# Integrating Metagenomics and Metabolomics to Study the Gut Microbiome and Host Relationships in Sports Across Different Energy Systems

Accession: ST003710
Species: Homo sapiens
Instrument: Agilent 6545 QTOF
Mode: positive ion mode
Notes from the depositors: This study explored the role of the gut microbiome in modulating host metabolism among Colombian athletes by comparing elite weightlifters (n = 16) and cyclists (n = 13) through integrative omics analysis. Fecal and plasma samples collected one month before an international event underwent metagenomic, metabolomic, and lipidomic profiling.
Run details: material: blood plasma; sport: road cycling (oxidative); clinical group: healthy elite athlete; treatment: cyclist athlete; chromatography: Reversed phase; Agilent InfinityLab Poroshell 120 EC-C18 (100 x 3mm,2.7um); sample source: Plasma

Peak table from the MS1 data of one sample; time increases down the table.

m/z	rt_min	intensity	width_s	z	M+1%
135.117	13.04	1.6e3	20	-	-
400.379	13.06	8.2e3	5	1	35
232.170	13.06	4.3e3	4	-	-
617.427	13.06	2.3e3	10	1	47
406.330	13.06	2.0e3	40	-	-
489.319	13.06	1.6e3	5	-	-
715.575	13.06	1.4e3	13	-	-
158.155	13.06	1.3e3	9	-	-
468.390	13.07	6.8e3	6	1	27
575.285	13.07	5.2e3	6	1	29
451.363	13.07	1.6e3	7	-	-
117.935	13.07	1.5e3	66	-	-
591.258	13.07	1.3e3	7	-	-
224.128	13.09	4.7e3	69	-	-
573.400	13.09	3.7e3	12	1	32
812.565	13.09	2.0e3	9	-	-
750.543	13.09	1.3e3	14	-	-
607.182	13.09	1.3e3	7	-	-
478.353	13.09	1.2e3	6	-	-
860.493	13.09	1.2e3	7	1	71
95.086	13.11	1.7e3	5	-	-
883.497	13.11	1.5e3	12	-	-
69.070	13.11	1.5e3	6	-	-
718.579	13.11	1.3e3	14	-	-
165.055	13.11	1.3e3	15	-	-
888.520	13.11	1.2e3	14	-	-
464.314	13.12	5.1e3	5	1	31
483.370	13.12	3.7e3	5	-	-
538.244	13.12	3.4e3	4	-	-
505.350	13.12	2.8e3	5	-	-
880.479	13.12	2.4e3	14	1	67
463.341	13.12	2.3e3	15	-	-
221.190	13.12	2.3e3	7	-	-
191.143	13.12	1.8e3	5	-	-
885.499	13.12	1.5e3	30	-	-
781.594	13.12	1.4e3	9	-	-
96.938	13.12	1.4e3	17	-	-
279.233	13.14	5.8e3	7	1	23
619.492	13.14	5.5e3	13	1	43
904.479	13.14	4.4e3	15	1	67
529.375	13.14	3.8e3	9	1	43
310.311	13.14	2.6e3	4	-	-
165.091	13.14	2.0e3	13	-	-
105.034	13.14	1.8e3	15	-	-
504.344	13.14	1.8e3	9	-	-
210.185	13.14	1.5e3	4	-	-
923.487	13.14	1.2e3	9	-	-
862.507	13.14	1.2e3	23	-	-
788.667	13.16	1.9e3	26	-	-
517.373	13.16	1.8e3	4	-	-
102.955	13.16	1.7e3	13	-	-
279.093	13.16	1.5e3	9	-	-
889.527	13.16	1.5e3	34	-	-
908.508	13.16	1.5e3	24	1	77
930.494	13.16	1.4e3	26	1	63
830.568	13.17	7.2e3	20	-	-
512.416	13.17	6.2e3	6	1	36
441.322	13.17	4.0e3	6	1	33
821.530	13.17	2.5e3	23	-	-
291.233	13.17	2.0e3	21	-	-
74.938	13.17	1.7e3	25	-	-
323.277	13.17	1.3e3	13	-	-
207.175	13.17	1.2e3	12	-	-
485.349	13.19	3.8e3	6	1	36
414.322	13.19	2.7e3	5	-	-
397.296	13.19	2.4e3	7	-	-
247.206	13.19	1.9e3	18	-	-
315.181	13.19	1.2e3	11	-	-
487.280	13.21	6.6e3	8	1	28
619.295	13.21	4.2e3	7	1	47
943.616	13.21	2.6e3	5	2	86
316.025	13.21	2.5e3	5	-	-
1005.689	13.21	1.7e3	4	-	-
166.063	13.21	1.7e3	6	-	-
580.291	13.22	7.6e3	5	1	43
125.000	13.22	7.2e3	8	-	-
550.830	13.22	6.6e3	5	2	80
812.512	13.22	5.9e3	5	2	140
869.374	13.22	5.8e3	7	1	45
1070.220	13.22	5.5e3	4	-	-
641.451	13.22	5.0e3	5	-	-
543.345	13.22	4.8e3	5	2	60
797.038	13.22	4.8e3	5	2	116
314.030	13.22	4.2e3	7	-	-
535.356	13.22	3.8e3	5	2	107
808.033	13.22	3.7e3	6	1	57
805.027	13.22	3.5e3	4	-	-
566.340	13.22	3.3e3	7	1	48
1067.210	13.22	3.1e3	4	-	-
592.347	13.22	3.0e3	7	1	40
825.003	13.22	2.8e3	4	2	80
547.449	13.22	2.4e3	13	-	-
608.325	13.22	2.3e3	7	-	-
823.502	13.22	1.7e3	7	2	78
563.823	13.22	1.5e3	5	-	-
942.615	13.22	1.4e3	6	2	112
550.387	13.24	5.6e3	6	1	33
258.110	13.24	4.6e3	5	-	-
606.287	13.24	3.8e3	9	1	56
1091.700	13.24	3.7e3	5	1	52
1073.701	13.24	2.7e3	5	-	-
681.430	13.24	2.6e3	7	2	47
864.489	13.24	1.5e3	36	-	-
812.552	13.24	1.5e3	10	-	-
528.407	13.24	1.4e3	6	-	-
556.443	13.26	4.5e3	7	1	37
616.270	13.26	1.8e3	9	-	-
926.638	13.26	1.8e3	6	2	121
833.350	13.26	1.6e3	6	-	-
811.369	13.26	1.5e3	5	-	-
730.593	13.26	1.3e3	58	-	-
646.279	13.27	7.1e3	11	1	58
662.253	13.27	2.1e3	11	1	50
613.260	13.27	1.9e3	8	-	-
682.432	13.27	1.8e3	7	-	-
691.275	13.27	1.8e3	9	-	-
797.588	13.27	1.7e3	26	-	-
891.356	13.27	1.6e3	7	-	-
590.474	13.27	1.5e3	9	-	-
798.628	13.27	1.2e3	34	-	-
787.660	13.29	3.9e3	11	-	-
592.471	13.29	2.0e3	24	-	-
820.527	13.30	5.8e3	47	-	-
600.469	13.30	4.8e3	10	1	37
644.495	13.30	3.3e3	12	1	53
750.542	13.30	1.3e3	7	-	-
824.553	13.32	1.8e3	7	1	54
552.402	13.32	1.4e3	4	-	-
798.636	13.32	1.2e3	16	-	-
88.932	13.34	1.4e3	16	-	-
724.452	13.34	1.3e3	4	-	-
486.379	13.35	3.1e3	3	-	-
341.286	13.35	1.3e3	6	-	-
744.552	13.35	1.3e3	11	-	-
101.060	13.35	1.3e3	20	-	-
461.325	13.37	1.7e3	9	-	-
421.332	13.37	1.6e3	10	-	-
689.523	13.37	1.3e3	12	-	-
410.348	13.37	1.3e3	51	-	-
600.505	13.37	1.3e3	8	-	-
834.651	13.39	1.3e3	9	-	-
419.317	13.39	1.2e3	12	-	-
336.327	13.40	6.8e3	5	-	-
376.319	13.40	4.5e3	4	-	-
285.243	13.40	2.6e3	4	-	-
529.351	13.40	2.4e3	5	-	-
820.585	13.40	2.1e3	38	1	60
123.117	13.40	1.7e3	16	-	-
508.342	13.40	1.6e3	7	-	-
798.599	13.40	1.6e3	39	-	-
79.939	13.40	1.4e3	22	-	-
866.496	13.40	1.3e3	40	-	-
282.280	13.42	3.0e3	6	-	-
74.938	13.42	1.5e3	36	-	-
468.442	13.44	5.0e3	5	-	-
776.573	13.44	2.2e3	7	-	-
165.055	13.44	1.3e3	6	-	-
742.607	13.44	1.3e3	9	-	-
593.475	13.44	1.2e3	28	-	-
478.330	13.45	3.8e3	113	-	-
87.937	13.45	1.8e3	83	-	-
416.366	13.45	1.7e3	33	-	-
824.566	13.45	1.6e3	16	1	60
341.306	13.45	1.4e3	8	-	-
59.931	13.47	2.3e3	53	-	-
756.597	13.47	2.1e3	8	-	-
746.568	13.47	2.1e3	14	-	-
195.122	13.47	1.6e3	50	-	-
921.456	13.47	1.4e3	18	1	91
538.388	13.47	1.4e3	9	-	-
583.324	13.49	3.3e3	7	1	27
219.175	13.49	3.1e3	4	-	-
261.221	13.49	2.3e3	5	-	-
239.149	13.49	1.5e3	11	-	-
861.503	13.49	1.4e3	13	-	-
551.464	13.49	1.3e3	7	-	-
295.228	13.49	1.3e3	7	-	-
763.560	13.49	1.3e3	9	-	-
572.370	13.50	4.7e3	5	1	33
503.334	13.50	4.6e3	5	1	38
177.128	13.50	1.6e3	6	-	-
688.521	13.52	3.4e3	6	-	-
97.102	13.52	3.3e3	5	-	-
157.123	13.52	2.2e3	6	-	-
287.221	13.52	2.1e3	7	-	-
167.107	13.52	2.1e3	7	-	-
97.065	13.52	1.8e3	9	-	-
81.070	13.52	1.6e3	11	-	-
93.070	13.52	1.5e3	6	-	-
131.086	13.52	1.4e3	8	-	-
203.128	13.52	1.4e3	6	-	-
149.046	13.52	1.2e3	45	-	-
55.054	13.54	2.5e3	12	-	-
228.233	13.55	2.9e3	5	-	-
223.170	13.55	2.4e3	6	-	-
163.076	13.55	2.0e3	18	-	-
574.265	13.55	1.9e3	15	-	-
890.529	13.55	1.5e3	15	-	-
96.938	13.55	1.4e3	30	-	-
762.641	13.55	1.3e3	24	-	-
288.254	13.55	1.2e3	14	-	-
644.495	13.57	4.1e3	6	1	34
505.351	13.57	3.8e3	6	-	-
450.320	13.57	2.6e3	11	-	-
692.494	13.57	1.6e3	13	-	-
428.337	13.57	1.2e3	6	-	-
648.469	13.59	1.9e3	11	-	-
485.325	13.59	1.5e3	16	-	-
199.170	13.60	6.1e3	4	-	-
600.468	13.60	5.7e3	5	-	-
463.341	13.60	2.5e3	4	-	-
115.964	13.60	1.6e3	23	-	-
706.593	13.60	1.4e3	28	-	-
445.331	13.60	1.3e3	14	-	-
467.372	13.60	1.2e3	8	-	-
552.403	13.62	6.2e3	5	1	37
346.009	13.62	1.9e3	38	-	-
344.316	13.63	2.1e3	5	-	-
602.429	13.63	1.3e3	5	2	103
135.081	13.63	1.2e3	5	-	-
556.442	13.65	6.5e3	5	-	-
580.417	13.65	2.6e3	9	2	57
604.442	13.65	2.0e3	11	-	-
386.382	13.65	1.8e3	35	-	-
579.220	13.67	2.0e3	16	-	-
896.451	13.67	1.5e3	40	-	-
450.365	13.67	1.3e3	7	-	-
512.415	13.68	7.2e3	5	1	33
532.374	13.68	2.8e3	5	-	-
530.359	13.68	1.9e3	6	-	-
161.096	13.68	1.5e3	22	-	-
222.113	13.68	1.4e3	38	-	-
889.529	13.70	2.0e3	45	-	-
560.416	13.70	1.9e3	20	-	-
736.521	13.70	1.5e3	25	-	-
502.329	13.70	1.5e3	38	-	-
628.464	13.70	1.3e3	18	-	-
468.391	13.72	7.0e3	5	1	22
399.327	13.72	4.0e3	5	-	-
425.216	13.72	3.9e3	5	-	-
558.404	13.72	3.1e3	8	2	69
129.018	13.72	3.1e3	10	-	-
561.414	13.72	2.8e3	6	-	-
451.364	13.72	2.3e3	5	-	-
111.008	13.72	1.8e3	8	-	-
495.390	13.72	1.2e3	5	-	-
481.351	13.73	4.7e3	7	-	-
787.661	13.73	4.4e3	18	-	-
185.081	13.73	3.3e3	7	-	-
139.002	13.73	2.5e3	5	-	-
62.929	13.73	1.9e3	48	-	-
339.271	13.73	1.9e3	23	-	-
277.216	13.73	1.4e3	41	-	-
380.317	13.73	1.4e3	9	-	-
481.374	13.73	1.3e3	8	-	-
325.181	13.75	8.0e3	5	1	22
538.387	13.75	7.2e3	8	1	27
319.299	13.75	5.0e3	6	-	-
407.337	13.75	4.9e3	7	-	-
424.364	13.75	4.5e3	7	1	39
479.371	13.75	3.3e3	3	-	-
568.458	13.75	2.7e3	7	-	-
105.033	13.75	2.3e3	15	-	-
101.060	13.75	1.6e3	14	-	-
463.342	13.75	1.5e3	11	-	-
338.378	13.75	1.5e3	22	-	-
86.941	13.75	1.4e3	13	-	-
445.332	13.75	1.4e3	12	-	-
165.055	13.75	1.2e3	10	-	-
536.391	13.77	3.9e3	8	2	58
297.242	13.77	1.9e3	14	-	-
380.338	13.77	1.9e3	8	-	-
811.717	13.77	1.6e3	13	-	-
798.630	13.77	1.4e3	23	-	-
150.027	13.77	1.4e3	44	-	-
363.311	13.78	7.0e3	6	-	-
319.285	13.78	5.1e3	5	-	-
386.233	13.78	4.3e3	4	-	-
177.128	13.78	2.4e3	7	-	-
692.496	13.78	2.1e3	8	-	-
781.590	13.78	2.0e3	14	-	-
114.091	13.78	1.7e3	31	-	-
122.054	13.78	1.6e3	26	-	-
864.486	13.78	1.6e3	19	-	-
523.247	13.78	1.4e3	5	-	-
341.267	13.78	1.4e3	6	-	-
441.321	13.78	1.3e3	22	-	-
107.049	13.80	3.7e3	24	-	-
163.112	13.80	2.7e3	4	-	-
98.972	13.80	1.9e3	94	-	-
391.188	13.80	1.7e3	4	-	-
514.377	13.82	2.6e3	12	2	55
798.596	13.82	1.7e3	13	-	-
71.086	13.82	1.6e3	29	-	-
774.604	13.82	1.6e3	11	-	-
838.555	13.82	1.6e3	11	1	63
473.363	13.82	1.4e3	11	-	-
449.363	13.83	2.2e3	21	1	45
857.587	13.83	1.3e3	13	-	-
456.405	13.85	4.4e3	4	-	-
886.502	13.85	1.8e3	21	1	62
794.526	13.85	1.5e3	8	-	-
337.167	13.85	1.3e3	15	-	-
902.482	13.85	1.2e3	10	-	-
388.394	13.87	6.2e3	4	1	32
281.248	13.87	6.1e3	6	-	-
507.367	13.87	5.6e3	7	-	-
823.540	13.87	1.6e3	43	-	-
299.259	13.87	1.6e3	14	-	-
825.564	13.87	1.3e3	20	-	-
507.272	13.88	5.9e3	5	-	-
300.291	13.88	5.8e3	5	-	-
523.246	13.88	5.1e3	4	-	-
920.454	13.88	2.7e3	18	1	66
492.365	13.88	2.4e3	8	-	-
816.640	13.88	2.4e3	30	1	58
604.442	13.88	1.6e3	13	-	-
798.619	13.88	1.5e3	9	-	-
480.335	13.88	1.4e3	11	-	-
75.954	13.88	1.4e3	45	-	-
171.102	13.88	1.3e3	5	-	-
904.536	13.88	1.3e3	9	-	-
478.350	13.88	1.2e3	10	-	-
337.201	13.90	2.3e3	4	-	-
485.322	13.90	2.2e3	16	-	-
785.706	13.90	2.0e3	5	-	-
485.382	13.90	1.9e3	18	-	-
489.356	13.90	1.9e3	27	-	-
577.483	13.90	1.6e3	20	-	-
800.616	13.90	1.2e3	7	-	-
904.478	13.92	6.6e3	45	-	-
908.508	13.92	3.4e3	27	-	-
620.495	13.92	3.2e3	26	1	29
406.331	13.92	2.2e3	21	-	-
750.498	13.92	2.2e3	7	-	-
429.338	13.92	1.8e3	31	-	-
531.366	13.92	1.6e3	24	-	-
483.373	13.92	1.4e3	7	-	-
821.580	13.92	1.4e3	6	-	-
719.569	13.92	1.4e3	27	-	-
911.515	13.92	1.4e3	24	-	-
725.555	13.92	1.2e3	16	-	-
890.533	13.93	1.4e3	7	-	-
536.407	13.95	3.6e3	7	-	-
177.112	13.95	2.0e3	24	-	-
847.544	13.95	1.8e3	24	-	-
922.464	13.95	1.8e3	15	-	-
907.496	13.95	1.7e3	37	-	-
890.499	13.95	1.6e3	6	-	-
933.508	13.95	1.5e3	41	-	-
614.485	13.95	1.4e3	11	-	-
114.091	13.95	1.4e3	9	-	-
814.569	13.95	1.3e3	20	-	-
779.542	13.95	1.2e3	32	-	-
619.492	13.96	7.9e3	20	-	-
479.370	13.96	2.6e3	5	-	-
767.612	13.96	1.5e3	8	-	-
946.469	13.96	1.4e3	37	-	-
835.661	13.96	1.4e3	6	-	-
230.249	13.96	1.3e3	22	-	-
77.941	13.98	5.3e3	114	-	-
905.482	13.98	5.0e3	45	-	-
706.475	13.98	2.9e3	9	-	-
881.484	13.98	2.7e3	46	-	-
864.500	13.98	2.1e3	17	-	-
298.365	13.98	1.7e3	10	-	-
799.537	13.98	1.6e3	26	1	57
463.342	14.00	2.2e3	4	-	-
617.474	14.00	1.8e3	31	-	-
121.040	14.00	1.6e3	9	-	-
158.154	14.00	1.4e3	44	-	-
781.623	14.00	1.4e3	32	-	-
865.487	14.00	1.3e3	11	-	-
450.320	14.01	3.7e3	4	-	-
428.338	14.01	3.4e3	7	-	-
383.204	14.01	2.2e3	83	-	-
733.609	14.01	1.7e3	32	-	-
509.380	14.01	1.5e3	6	-	-
856.583	14.01	1.5e3	46	-	-
585.374	14.01	1.3e3	24	-	-
690.566	14.01	1.3e3	9	-	-
141.114	14.03	2.0e3	53	-	-
584.488	14.03	1.5e3	11	-	-
333.171	14.05	4.7e3	4	-	-
93.070	14.05	4.4e3	5	-	-
335.186	14.05	3.7e3	4	-	-
83.086	14.05	2.9e3	5	-	-
91.055	14.05	2.9e3	4	-	-
102.092	14.05	2.8e3	8	-	-
255.174	14.05	2.5e3	4	-	-
560.370	14.05	1.9e3	5	-	-
107.086	14.06	7.6e3	5	-	-
169.086	14.06	7.0e3	4	-	-
587.215	14.06	6.6e3	4	-	-
135.081	14.06	6.2e3	4	-	-
77.039	14.06	5.4e3	6	-	-
141.091	14.06	5.4e3	4	-	-
251.128	14.06	5.4e3	4	-	-
85.029	14.06	5.2e3	4	-	-
217.159	14.06	5.0e3	4	-	-
